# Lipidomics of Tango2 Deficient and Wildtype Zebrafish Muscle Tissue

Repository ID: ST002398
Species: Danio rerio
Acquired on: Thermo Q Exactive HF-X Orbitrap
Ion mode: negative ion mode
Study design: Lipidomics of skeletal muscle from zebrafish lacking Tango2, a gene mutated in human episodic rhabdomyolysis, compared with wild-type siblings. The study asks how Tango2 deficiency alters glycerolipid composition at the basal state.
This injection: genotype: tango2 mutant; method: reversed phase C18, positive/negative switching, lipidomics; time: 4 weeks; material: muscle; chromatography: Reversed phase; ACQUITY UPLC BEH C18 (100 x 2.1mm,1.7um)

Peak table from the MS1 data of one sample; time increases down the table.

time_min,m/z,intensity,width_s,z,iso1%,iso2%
3.37,819.0809,3.7e5,206,-,-,-
3.37,501.0164,2.8e5,23,-,-,-
3.37,216.9889,2.2e5,62,-,-,-
3.37,353.2149,2.1e5,12,-,-,-
3.37,385.0094,1.9e5,19,-,-,-
3.37,469.0295,1.8e5,13,-,-,-
3.39,562.1128,2.2e6,22,1,32,85
3.39,530.1298,8.1e5,19,1,29,-
3.39,566.1079,6.1e5,22,-,-,-
3.39,369.3015,5.9e5,13,-,-,-
3.39,395.0116,2.0e5,23,-,-,-
3.39,240.9897,1.6e5,7,-,-,-
3.42,651.2880,3.4e5,9,-,-,-
3.42,1666.9681,2.6e5,19,-,-,-
3.42,245.0796,2.3e5,64,-,-,-
3.42,250.9945,1.7e5,18,-,-,-
3.44,698.2897,6.1e5,16,1,36,-
3.44,563.3627,3.0e5,17,-,-,-
3.44,226.9713,2.3e5,15,-,-,-
3.46,321.2113,1.2e6,12,1,18,-
3.46,409.3330,3.6e5,26,-,-,-
3.46,560.0426,3.3e5,259,-,-,-
3.46,367.0351,2.5e5,17,-,-,-
3.46,718.3147,1.7e5,9,-,-,-
3.48,863.6105,4.0e5,11,-,-,-
3.48,249.9784,1.9e5,7,-,-,-
3.50,1013.7333,7.2e5,8,1,67,-
3.50,405.0156,2.4e5,8,-,-,-
3.50,532.3423,2.2e5,10,-,-,-
3.50,305.0029,1.7e5,17,-,-,-
3.53,218.9255,1.1e6,19,-,-,-
3.53,512.3641,9.4e5,22,-,-,-
3.53,572.3853,7.8e5,22,-,-,-
3.53,592.3641,2.9e5,11,-,-,-
3.55,1006.6894,5.3e5,10,1,32,-
3.55,862.5737,3.8e5,12,-,-,-
3.55,481.0095,2.9e5,28,-,-,-
3.57,506.1303,4.5e5,15,-,-,-
3.57,488.3479,2.4e5,11,-,-,-
3.60,452.1200,7.0e5,14,-,-,-
3.60,454.1121,4.7e5,27,-,-,-
3.60,217.8655,2.3e5,25,-,-,-
3.60,494.1070,2.2e5,30,-,-,-
3.60,266.9867,2.1e5,50,-,-,-
3.60,415.0176,2.0e5,34,-,-,-
3.60,332.1132,1.9e5,28,-,-,-
3.62,546.3216,9.3e5,19,1,38,-
3.62,584.2564,3.9e5,18,-,-,-
3.64,429.1065,1.3e6,13,1,21,61
3.64,542.1078,3.9e5,18,-,-,-
3.64,500.1402,3.7e5,15,-,-,-
3.64,349.2751,3.0e5,18,-,-,-
3.64,395.2479,2.7e5,11,-,-,-
3.67,538.1128,1.4e6,18,1,30,88
3.67,512.1645,6.9e5,18,-,-,-
3.67,574.3538,4.8e5,19,-,-,-
3.67,634.3751,4.0e5,21,-,-,-
3.67,585.2636,3.1e5,13,-,-,-
3.67,527.3247,2.4e5,13,-,-,-
3.69,484.3326,2.1e6,18,-,-,-
3.69,553.3272,6.5e5,17,-,-,-
3.69,610.2046,6.4e5,21,-,-,-
3.69,612.2013,5.0e5,15,-,-,-
3.69,993.6707,4.2e5,11,-,-,-
3.69,537.3531,4.1e5,16,-,-,-
3.69,522.1937,3.5e5,18,-,-,-
3.69,543.2984,2.9e5,18,-,-,-
3.69,1666.9679,2.4e5,20,-,-,-
3.69,324.9908,2.0e5,19,-,-,-
3.71,863.5298,1.1e6,11,-,-,-
3.71,862.5862,6.8e5,8,-,-,-
3.74,297.1532,2.4e5,68,-,-,-
3.74,435.0079,2.2e5,24,-,-,-
3.76,529.1552,3.1e5,13,-,-,-
3.76,474.0859,3.0e5,11,-,-,-
3.76,472.0888,2.9e5,17,-,-,-
3.76,501.0160,2.5e5,34,-,-,-
3.76,566.1259,2.4e5,7,-,-,-
3.76,341.0033,2.0e5,33,-,-,-
3.76,381.0158,1.7e5,16,-,-,-
3.76,439.2738,1.6e5,10,-,-,-
3.78,462.0601,2.1e6,17,1,24,99
3.78,466.0538,6.2e5,19,-,-,-
3.78,522.0707,2.8e5,16,-,-,-
3.78,471.0250,2.7e5,56,-,-,-
3.78,261.8926,2.3e5,13,-,-,-
3.78,499.0205,1.6e5,16,-,-,-
3.81,301.2179,1.2e6,19,1,26,-
3.81,218.9211,6.9e5,14,-,-,-
3.81,531.1519,2.4e5,7,-,-,-
3.81,283.1108,2.4e5,9,-,-,-
3.81,491.0492,2.4e5,14,-,-,-
3.81,367.0349,2.3e5,56,-,-,-
3.83,494.3265,1.7e6,24,1,28,-
3.83,554.3484,1.4e6,21,1,28,-
3.83,489.2782,3.7e5,10,-,-,-
3.83,431.0123,3.0e5,46,-,-,-
3.83,405.0161,2.6e5,87,-,-,-
3.83,269.2490,2.1e5,16,-,-,-
3.86,405.1066,1.5e6,13,1,19,54
3.86,514.1127,1.4e6,13,1,20,71
3.86,482.1300,5.5e5,9,-,-,-
3.86,488.1650,4.0e5,20,-,-,-
3.86,518.1070,3.3e5,12,-,-,-
3.86,440.1196,3.1e5,29,-,-,-
3.86,867.0841,2.6e5,19,-,-,-
3.86,344.9966,2.1e5,20,-,-,-
3.86,436.0280,2.0e5,14,-,-,-
3.88,862.6096,1.1e6,7,-,-,-
3.88,476.1403,3.5e5,9,-,-,-
3.88,813.0730,2.4e5,30,-,-,-
3.88,332.9973,2.3e5,31,-,-,-
3.88,464.1522,2.1e5,10,-,-,-
3.88,218.9363,1.3e5,10,-,-,-
3.90,863.5064,7.5e5,7,-,-,-
3.90,301.6756,4.4e5,16,-,-,-
3.90,387.1941,2.2e5,12,-,-,-
3.90,477.0176,1.6e5,13,-,-,-
3.90,281.0031,1.5e5,10,-,-,-
3.93,385.0096,2.8e5,20,-,-,-
3.93,1865.9466,2.1e5,39,-,-,-
3.93,226.9715,1.5e5,20,-,-,-
3.95,466.3311,5.3e5,16,1,33,-
3.95,526.3530,3.0e5,14,-,-,-
3.95,468.1470,2.7e5,12,-,-,-
3.95,323.0130,2.0e5,21,-,-,-
3.98,498.0713,5.4e5,20,-,-,-
3.98,219.8918,2.5e5,30,-,-,-
3.98,221.8888,2.0e5,27,-,-,-
3.98,447.0080,1.5e5,16,-,-,-
4.00,450.0856,5.3e5,14,-,-,-
4.00,462.1409,3.0e5,9,-,-,-
4.00,599.3229,2.6e5,16,-,-,-
4.00,405.0903,2.1e5,16,-,-,-
4.00,435.0080,2.1e5,11,-,-,-
4.00,264.9909,2.0e5,14,-,-,-
4.00,467.3750,2.0e5,17,-,-,-
4.00,244.9847,1.7e5,9,-,-,-
4.02,377.1436,1.4e6,17,1,24,-
4.02,530.1485,1.0e6,22,-,-,-
4.02,277.2179,1.0e6,17,1,29,-
4.02,448.0883,6.7e5,19,-,-,-
4.02,436.0643,5.5e5,17,-,-,-
4.02,566.1260,4.0e5,20,-,-,-
4.02,500.0684,3.9e5,16,-,-,-
4.02,396.1173,3.7e5,12,-,-,-
4.02,365.2371,3.2e5,16,-,-,-
4.02,403.0909,3.1e5,19,-,-,-
4.02,294.1830,2.3e5,17,-,-,-
4.02,248.9958,2.2e5,9,-,-,-
4.05,466.2948,8.2e5,27,1,33,-
4.05,455.1223,3.7e5,22,-,-,-
4.05,1075.0784,3.1e5,150,-,-,-
4.05,367.0905,2.6e5,17,-,-,-
4.05,322.9938,2.0e5,10,-,-,-
4.07,436.2843,8.1e5,17,1,26,-
4.07,228.9895,2.5e5,36,-,-,-
4.07,265.8510,1.8e5,10,-,-,-
4.10,789.5005,1.4e6,9,1,51,-
4.10,434.0263,2.1e5,51,-,-,-
4.12,218.9248,6.0e5,12,-,-,-
4.12,531.1515,3.2e5,17,-,-,-
4.12,266.9864,1.7e5,12,-,-,-
4.12,246.9997,1.7e5,39,-,-,-
4.14,528.1517,1.7e6,19,1,27,-
4.14,564.1289,5.2e5,20,-,-,-
4.14,358.9938,1.9e5,10,-,-,-
4.14,535.7940,1.8e5,12,-,-,-
4.14,415.0015,1.5e5,13,-,-,-
4.17,462.2999,4.5e5,13,-,-,-
4.17,550.0846,3.4e5,14,-,-,-
4.17,532.1463,2.2e5,14,-,-,-
4.19,504.1514,6.2e5,22,-,-,-
4.19,506.1481,4.3e5,19,-,-,-
4.19,486.0802,2.8e5,14,-,-,-
4.19,214.9935,1.5e5,26,-,-,-
4.19,355.0199,1.4e5,16,-,-,-
4.22,466.1352,3.8e5,30,-,-,-
4.22,746.6163,2.5e5,7,-,-,-
4.22,344.9965,1.7e5,26,-,-,-
4.22,228.9693,1.7e5,23,-,-,-
4.22,538.1803,1.7e5,13,-,-,-
4.22,204.9892,1.4e5,13,-,-,-
4.24,540.1276,2.3e5,7,-,-,-
4.24,468.1320,2.1e5,13,-,-,-
4.24,323.0122,2.0e5,19,-,-,-
4.24,381.0149,1.8e5,19,-,-,-
4.26,862.6098,1.1e6,16,1,40,-
4.26,297.8693,2.1e5,22,-,-,-
4.29,218.9273,6.5e5,26,-,-,-
4.29,427.1584,3.0e5,16,-,-,-
4.29,512.1559,2.3e5,11,-,-,-
4.29,455.1042,2.0e5,11,-,-,-
4.31,492.0691,1.8e6,16,1,33,-
4.31,498.1043,8.2e5,17,1,31,69
4.31,861.6101,2.3e5,19,-,-,-
4.31,1265.9892,1.9e5,14,-,-,-
4.34,619.2977,1.8e6,11,1,29,-
4.34,548.0871,5.3e5,19,-,-,-
4.34,989.3947,3.5e5,11,-,-,-
